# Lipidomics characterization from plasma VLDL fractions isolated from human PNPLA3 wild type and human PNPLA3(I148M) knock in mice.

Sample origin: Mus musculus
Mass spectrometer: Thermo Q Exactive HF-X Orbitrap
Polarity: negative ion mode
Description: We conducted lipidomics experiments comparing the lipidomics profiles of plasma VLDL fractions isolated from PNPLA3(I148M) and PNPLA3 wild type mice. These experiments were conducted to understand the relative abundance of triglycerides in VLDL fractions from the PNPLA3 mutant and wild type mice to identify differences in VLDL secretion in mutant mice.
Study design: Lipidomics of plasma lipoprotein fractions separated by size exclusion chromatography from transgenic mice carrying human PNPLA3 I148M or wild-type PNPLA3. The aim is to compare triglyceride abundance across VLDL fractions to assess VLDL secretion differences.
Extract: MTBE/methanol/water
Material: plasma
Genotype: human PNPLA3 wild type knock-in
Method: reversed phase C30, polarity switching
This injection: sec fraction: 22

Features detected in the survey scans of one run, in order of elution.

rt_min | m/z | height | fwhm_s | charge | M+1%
19.45 | 218.0781 | 9.6e4 | 20 | - | -
19.45 | 756.9455 | 9.1e4 | 12 | - | -
19.45 | 203.0206 | 8.8e4 | 20 | - | -
19.46 | 399.9602 | 1.1e5 | 52 | - | -
19.46 | 736.5861 | 7.1e4 | 10 | - | -
19.46 | 262.1238 | 6.6e4 | 5 | - | -
19.46 | 225.8972 | 5.9e4 | 5 | - | -
19.46 | 227.0930 | 5.7e4 | 5 | - | -
19.48 | 257.1256 | 6.1e4 | 14 | - | -
19.49 | 534.9318 | 7.3e4 | 5 | - | -
19.50 | 337.9064 | 8.9e4 | 19 | - | -
19.50 | 362.9416 | 7.9e4 | 12 | - | -
19.50 | 375.1640 | 7.2e4 | 14 | - | -
19.52 | 524.5135 | 1.2e5 | 46 | - | -
19.52 | 238.0077 | 7.6e4 | 8 | - | -
19.52 | 442.8947 | 6.6e4 | 31 | - | -
19.55 | 367.9072 | 1.0e5 | 40 | - | -
19.55 | 245.9891 | 9.6e4 | 16 | - | -
19.56 | 248.9495 | 1.9e5 | 5 | - | -
19.56 | 292.0904 | 9.7e4 | 17 | - | -
19.56 | 428.1018 | 8.5e4 | 35 | - | -
19.56 | 315.1035 | 7.1e4 | 11 | - | -
19.56 | 616.8713 | 6.4e4 | 8 | - | -
19.56 | 400.1086 | 5.4e4 | 11 | - | -
19.58 | 542.4865 | 8.4e4 | 13 | - | -
19.58 | 542.8556 | 5.9e4 | 8 | - | -
19.59 | 228.9053 | 8.2e4 | 15 | - | -
19.59 | 411.3849 | 7.9e4 | 4 | - | -
19.59 | 552.9426 | 6.7e4 | 25 | - | -
19.59 | 371.1690 | 6.3e4 | 11 | - | -
19.61 | 231.0486 | 9.1e4 | 5 | - | -
19.61 | 514.4548 | 7.5e4 | 8 | - | -
19.61 | 582.9095 | 5.9e4 | 11 | - | -
19.62 | 514.9218 | 5.3e4 | 4 | - | -
19.64 | 756.9453 | 9.0e4 | 15 | - | -
19.64 | 719.5877 | 8.6e4 | 16 | - | -
19.64 | 421.9423 | 6.9e4 | 9 | - | -
19.64 | 635.6370 | 6.8e4 | 5 | - | -
19.64 | 514.8941 | 6.7e4 | 6 | - | -
19.65 | 207.9309 | 6.5e4 | 7 | - | -
19.65 | 204.9700 | 5.7e4 | 6 | - | -
19.67 | 262.1238 | 9.5e4 | 16 | - | -
19.67 | 497.4403 | 7.7e4 | 10 | - | -
19.67 | 285.9095 | 6.8e4 | 4 | - | -
19.67 | 492.8570 | 5.3e4 | 9 | - | -
19.68 | 553.5021 | 1.1e5 | 66 | - | -
19.68 | 455.1518 | 1.1e5 | 34 | - | -
19.68 | 300.9761 | 1.0e5 | 13 | - | -
19.68 | 342.0535 | 8.8e4 | 18 | - | -
19.68 | 208.0726 | 7.7e4 | 29 | - | -
19.68 | 486.9513 | 6.7e4 | 11 | - | -
19.69 | 244.1067 | 8.3e4 | 30 | - | -
19.69 | 570.5174 | 7.9e4 | 26 | - | -
19.69 | 331.1129 | 7.9e4 | 8 | - | -
19.69 | 610.8429 | 6.9e4 | 5 | - | -
19.69 | 598.5489 | 5.8e4 | 8 | - | -
19.71 | 246.1211 | 7.9e4 | 8 | - | -
19.71 | 231.0488 | 7.0e4 | 5 | - | -
19.71 | 621.6201 | 6.4e4 | 12 | - | -
19.72 | 235.9193 | 5.7e4 | 14 | - | -
19.74 | 568.8933 | 8.7e4 | 17 | - | -
19.74 | 362.9417 | 7.6e4 | 7 | - | -
19.74 | 566.5606 | 7.0e4 | 4 | - | -
19.75 | 227.1153 | 6.8e4 | 13 | - | -
19.77 | 245.9891 | 1.1e5 | 20 | - | -
19.77 | 649.6515 | 8.4e4 | 7 | - | -
19.77 | 238.0079 | 7.6e4 | 11 | - | -
19.78 | 384.0837 | 9.5e4 | 11 | - | -
19.78 | 793.6295 | 8.9e4 | 19 | - | -
19.78 | 550.9453 | 7.8e4 | 10 | - | -
19.78 | 457.1671 | 7.2e4 | 27 | - | -
19.80 | 538.9264 | 1.1e5 | 44 | - | -
19.80 | 300.0817 | 1.1e5 | 33 | - | -
19.80 | 345.9828 | 7.6e4 | 18 | - | -
19.80 | 656.8234 | 7.0e4 | 3 | - | -
19.80 | 337.9068 | 5.7e4 | 4 | - | -
19.81 | 679.6622 | 1.0e5 | 16 | - | -
19.81 | 247.7947 | 8.5e4 | 39 | - | -
19.83 | 624.6031 | 9.6e4 | 9 | - | -
19.83 | 294.1795 | 9.5e4 | 19 | - | -
19.83 | 292.0904 | 9.4e4 | 31 | - | -
19.83 | 500.9066 | 9.0e4 | 15 | - | -
19.83 | 250.1602 | 8.6e4 | 32 | - | -
19.83 | 586.8383 | 8.1e4 | 5 | - | -
19.83 | 221.1545 | 6.5e4 | 6 | - | -
19.83 | 758.9429 | 6.2e4 | 7 | - | -
19.84 | 467.9484 | 9.7e4 | 37 | - | -
19.84 | 428.1020 | 9.5e4 | 13 | - | -
19.84 | 204.9703 | 7.0e4 | 8 | - | -
19.86 | 273.1206 | 1.1e5 | 60 | - | -
19.86 | 301.5281 | 6.2e4 | 10 | - | -
19.87 | 581.5541 | 1.2e5 | 37 | - | -
19.87 | 538.5295 | 1.2e5 | 56 | - | -
19.87 | 557.5030 | 9.2e4 | 8 | - | -
19.87 | 719.5881 | 8.4e4 | 4 | - | -
19.87 | 400.1090 | 8.0e4 | 25 | - | -
19.88 | 458.8947 | 9.6e4 | 8 | - | -
19.88 | 246.9776 | 7.4e4 | 7 | - | -
19.90 | 384.9488 | 1.4e5 | 40 | - | -
19.90 | 248.8303 | 1.0e5 | 20 | - | -
